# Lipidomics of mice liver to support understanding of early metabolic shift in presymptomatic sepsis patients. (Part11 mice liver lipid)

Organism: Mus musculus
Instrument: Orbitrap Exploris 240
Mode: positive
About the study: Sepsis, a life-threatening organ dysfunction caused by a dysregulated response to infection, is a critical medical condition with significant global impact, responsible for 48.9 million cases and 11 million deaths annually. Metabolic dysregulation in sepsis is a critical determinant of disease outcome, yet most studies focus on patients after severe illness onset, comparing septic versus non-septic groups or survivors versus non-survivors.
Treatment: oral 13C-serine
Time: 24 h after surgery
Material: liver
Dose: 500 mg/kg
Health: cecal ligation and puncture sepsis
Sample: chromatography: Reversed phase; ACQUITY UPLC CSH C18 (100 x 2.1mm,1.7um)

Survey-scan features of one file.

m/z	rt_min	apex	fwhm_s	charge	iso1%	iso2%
248.059	1.42	4.0e5	3	-	-	-
203.086	1.42	3.8e5	5	-	-	-
552.196	1.42	3.6e5	3	1	36	-
227.022	1.42	3.3e5	3	-	-	-
430.089	1.42	2.8e5	3	-	-	-
620.392	1.42	2.6e5	7	1	43	-
207.033	1.42	2.4e5	3	-	-	-
431.086	1.42	1.8e5	5	-	-	-
470.369	1.42	1.5e5	11	-	-	-
507.170	1.42	1.4e5	3	-	-	-
514.395	1.42	1.4e5	15	-	-	-
523.385	1.42	1.3e5	3	-	-	-
660.307	1.42	1.2e5	3	-	-	-
548.301	1.43	9.0e5	4	1	37	-
256.300	1.43	8.1e5	4	1	21	-
576.332	1.43	6.2e5	4	1	43	-
560.386	1.43	4.2e5	3	1	34	-
570.458	1.43	3.4e5	10	-	-	-
354.285	1.43	1.2e5	36	-	-	-
468.390	1.44	5.3e5	3	-	-	-
583.324	1.44	3.6e5	3	-	-	-
462.379	1.44	2.7e5	3	-	-	-
399.311	1.44	1.8e5	3	-	-	-
357.300	1.44	1.4e5	3	-	-	-
526.431	1.45	3.5e5	17	1	40	-
439.303	1.45	2.1e5	3	-	-	-
636.424	1.45	1.8e5	5	1	32	-
601.335	1.45	1.8e5	4	-	-	-
255.944	1.45	1.4e5	66	-	-	-
424.363	1.46	2.8e5	5	-	-	-
526.314	1.48	3.8e5	3	1	41	17
487.353	1.48	3.7e5	4	1	28	-
348.290	1.48	1.4e5	3	1	37	-
646.408	1.48	1.3e5	6	1	44	-
502.291	1.49	2.1e5	4	1	35	-
564.261	1.49	1.3e5	3	-	-	-
586.243	1.49	1.2e5	4	-	-	-
368.352	1.50	1.0e6	3	1	27	-
482.405	1.51	3.9e5	18	1	31	-
324.290	1.51	3.0e5	3	1	29	-
